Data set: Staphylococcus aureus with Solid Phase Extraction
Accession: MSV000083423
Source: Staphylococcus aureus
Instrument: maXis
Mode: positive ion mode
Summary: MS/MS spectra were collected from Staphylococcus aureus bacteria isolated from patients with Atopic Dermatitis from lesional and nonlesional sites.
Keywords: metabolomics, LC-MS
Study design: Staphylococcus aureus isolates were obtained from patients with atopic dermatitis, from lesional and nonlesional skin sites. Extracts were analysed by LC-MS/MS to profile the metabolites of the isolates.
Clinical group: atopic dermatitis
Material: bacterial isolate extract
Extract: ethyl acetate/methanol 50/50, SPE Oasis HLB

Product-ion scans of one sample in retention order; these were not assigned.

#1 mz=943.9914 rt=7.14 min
pk 129.983 61 | pk 198.968 177 | pk 346.032 116 | pk 453.013 79 | pk 460.056 105 | pk 535.183 148 | pk 541.604 94 | pk 766.457 79 | pk 826.421 108 | pk 941.606 231 | pk 941.671 119 | pk 944.004 1000

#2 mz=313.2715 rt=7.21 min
pk 79.051 1000 | pk 113.058 823 | pk 149.017 662 | pk 257.247 1000 | pk 311.199 750 | pk 311.254 706

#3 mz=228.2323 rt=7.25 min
pk 95.083 183 | pk 114.134 104 | pk 177.955 291 | pk 209.032 74 | pk 228.236 1000

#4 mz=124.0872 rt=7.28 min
pk 123.093 63 | pk 123.966 61 | pk 124.086 1000

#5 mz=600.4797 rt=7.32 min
pk 122.928 49 | pk 215.125 436 | pk 216.131 286 | pk 266.853 46 | pk 307.193 27 | pk 311.293 828 | pk 312.294 96 | pk 404.977 50 | pk 429.066 35 | pk 453.296 34 | pk 472.682 24 | pk 481.114 50 | pk 553.435 68 | pk 598.446 49 | pk 598.481 65 | pk 600.476 1000

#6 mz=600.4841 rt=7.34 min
pk 215.129 605 | pk 216.127 123 | pk 217.111 17 | pk 273.034 49 | pk 311.293 721 | pk 312.295 95 | pk 313.288 55 | pk 426.808 65 | pk 462.855 67 | pk 577.985 49 | pk 600.485 1000

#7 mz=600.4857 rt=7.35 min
pk 215.087 74 | pk 215.128 411 | pk 216.120 75 | pk 220.995 66 | pk 311.291 543 | pk 312.293 129 | pk 372.206 92 | pk 409.336 30 | pk 536.984 60 | pk 537.954 71 | pk 600.478 1000

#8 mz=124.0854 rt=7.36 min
pk 108.056 112 | pk 124.086 1000

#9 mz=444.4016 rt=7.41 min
pk 311.292 1000 | pk 312.263 84 | pk 312.294 374 | pk 322.958 54 | pk 325.090 45 | pk 367.246 82 | pk 444.401 594

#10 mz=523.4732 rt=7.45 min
pk 95.083 120 | pk 123.117 132 | pk 299.263 174 | pk 441.883 108 | pk 458.008 66 | pk 523.469 1000

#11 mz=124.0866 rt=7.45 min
pk 123.963 104 | pk 124.036 260 | pk 124.084 1000

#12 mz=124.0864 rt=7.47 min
pk 123.080 118 | pk 124.033 88 | pk 124.087 1000

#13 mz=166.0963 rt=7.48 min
pk 124.085 316 | pk 166.096 1000

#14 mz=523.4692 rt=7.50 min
pk 81.921 61 | pk 123.111 135 | pk 207.200 65 | pk 268.987 101 | pk 288.699 21 | pk 314.778 36 | pk 322.958 76 | pk 354.991 80 | pk 388.903 88 | pk 419.298 73 | pk 505.123 109 | pk 519.700 36 | pk 523.469 1000

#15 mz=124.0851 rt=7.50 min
pk 106.065 77 | pk 124.087 1000

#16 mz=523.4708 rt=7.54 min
pk 95.085 93 | pk 151.147 104 | pk 198.862 81 | pk 284.051 47 | pk 386.192 37 | pk 404.723 52 | pk 409.809 57 | pk 485.305 62 | pk 521.362 66 | pk 523.470 1000

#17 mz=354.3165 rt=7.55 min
pk 101.043 269 | pk 115.057 116 | pk 131.088 116 | pk 145.099 131 | pk 147.062 156 | pk 153.137 141 | pk 216.929 89 | pk 314.299 98 | pk 325.084 104 | pk 331.108 135 | pk 331.302 1000 | pk 332.307 92 | pk 333.293 125 | pk 352.430 40

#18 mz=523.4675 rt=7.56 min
pk 81.060 207 | pk 83.087 289 | pk 239.058 122 | pk 254.898 119 | pk 326.796 85 | pk 329.798 119 | pk 378.276 130 | pk 398.842 167 | pk 523.467 1000

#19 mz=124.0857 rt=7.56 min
pk 115.967 94 | pk 124.087 1000

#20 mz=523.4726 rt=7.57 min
pk 101.095 68 | pk 123.123 59 | pk 302.861 47 | pk 328.200 111 | pk 458.185 88 | pk 523.467 1000

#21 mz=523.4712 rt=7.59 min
pk 111.111 134 | pk 151.140 101 | pk 192.075 38 | pk 262.104 113 | pk 341.188 99 | pk 523.471 1000

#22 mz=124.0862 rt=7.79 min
pk 123.089 74 | pk 123.920 54 | pk 123.961 99 | pk 124.035 117 | pk 124.057 70 | pk 124.086 1000

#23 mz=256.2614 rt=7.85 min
pk 238.254 109 | pk 256.263 1000

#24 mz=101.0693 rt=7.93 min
pk 101.072 1000

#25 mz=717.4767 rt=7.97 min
pk 95.086 48 | pk 164.924 45 | pk 195.003 714 | pk 196.002 141 | pk 281.201 23 | pk 352.131 54 | pk 430.904 45 | pk 477.753 33 | pk 523.470 38 | pk 524.472 66 | pk 524.497 78 | pk 545.451 82 | pk 659.860 34 | pk 717.467 1000

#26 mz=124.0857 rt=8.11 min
pk 87.088 60 | pk 124.086 1000

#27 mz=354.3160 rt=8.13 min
pk 97.102 220 | pk 111.063 189 | pk 145.097 87 | pk 147.089 193 | pk 207.210 252 | pk 215.916 43 | pk 226.937 201 | pk 229.197 217 | pk 299.208 71 | pk 313.290 283 | pk 314.302 98 | pk 315.297 59 | pk 331.302 559 | pk 332.229 283 | pk 332.389 55 | pk 333.337 130 | pk 349.349 134 | pk 354.315 1000

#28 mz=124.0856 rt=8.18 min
pk 115.961 31 | pk 124.087 1000

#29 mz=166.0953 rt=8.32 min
pk 121.975 134 | pk 166.096 1000

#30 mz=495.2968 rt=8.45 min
pk 162.903 45 | pk 240.235 23 | pk 284.811 58 | pk 327.952 33 | pk 377.218 56 | pk 404.732 21 | pk 405.029 37 | pk 490.323 12 | pk 493.539 39 | pk 495.295 1000

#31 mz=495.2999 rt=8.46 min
pk 240.854 72 | pk 268.930 109 | pk 282.812 105 | pk 318.796 99 | pk 432.694 62 | pk 475.397 33 | pk 495.297 1000

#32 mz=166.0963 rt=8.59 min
pk 124.085 1000 | pk 125.067 461 | pk 125.089 313

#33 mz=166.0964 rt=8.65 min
pk 124.088 97 | pk 166.095 1000

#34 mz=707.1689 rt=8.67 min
pk 117.088 226 | pk 123.942 171 | pk 135.101 230 | pk 203.055 238 | pk 203.090 210 | pk 226.045 95 | pk 242.922 210 | pk 247.166 139 | pk 249.153 282 | pk 268.984 210 | pk 279.102 87 | pk 285.014 194 | pk 298.790 135 | pk 300.798 63 | pk 327.953 147 | pk 356.069 258 | pk 357.064 163 | pk 369.175 206 | pk 371.104 87 | pk 372.105 131 | pk 374.103 99 | pk 393.223 87 | pk 428.213 151 | pk 429.095 194 | pk 447.110 171 | pk 479.968 139 | pk 537.486 468 | pk 545.030 147 | pk 551.392 151 | pk 551.516 234 | pk 591.487 194 | pk 596.096 175 | pk 645.388 182 | pk 704.982 250 | pk 705.163 87 | pk 707.170 1000

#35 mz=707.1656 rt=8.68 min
pk 117.090 38 | pk 133.065 103 | pk 158.129 81 | pk 176.118 146 | pk 204.133 45 | pk 216.921 74 | pk 223.053 83 | pk 225.935 135 | pk 233.165 152 | pk 255.108 58 | pk 261.166 148 | pk 295.173 92 | pk 299.054 117 | pk 299.303 47 | pk 300.063 141 | pk 339.128 99 | pk 356.073 72 | pk 362.783 87 | pk 372.100 108 | pk 373.100 52 | pk 398.977 101 | pk 407.298 74 | pk 430.911 81 | pk 438.722 27 | pk 512.404 121 | pk 537.492 96 | pk 591.517 49 | pk 645.451 58 | pk 664.572 43 | pk 681.883 148 | pk 705.424 81 | pk 707.163 1000

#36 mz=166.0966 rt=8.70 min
pk 107.045 163 | pk 121.044 57 | pk 124.082 208 | pk 125.065 227 | pk 166.094 1000

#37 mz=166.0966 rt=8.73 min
pk 124.085 215 | pk 125.089 25 | pk 166.095 1000

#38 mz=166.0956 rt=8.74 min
pk 95.085 97 | pk 110.062 28 | pk 125.068 107 | pk 166.095 1000

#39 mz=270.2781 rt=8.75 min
pk 173.069 51 | pk 196.064 46 | pk 213.137 39 | pk 251.194 16 | pk 259.061 61 | pk 270.278 1000

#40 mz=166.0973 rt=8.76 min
pk 83.056 184 | pk 124.087 238 | pk 166.095 1000
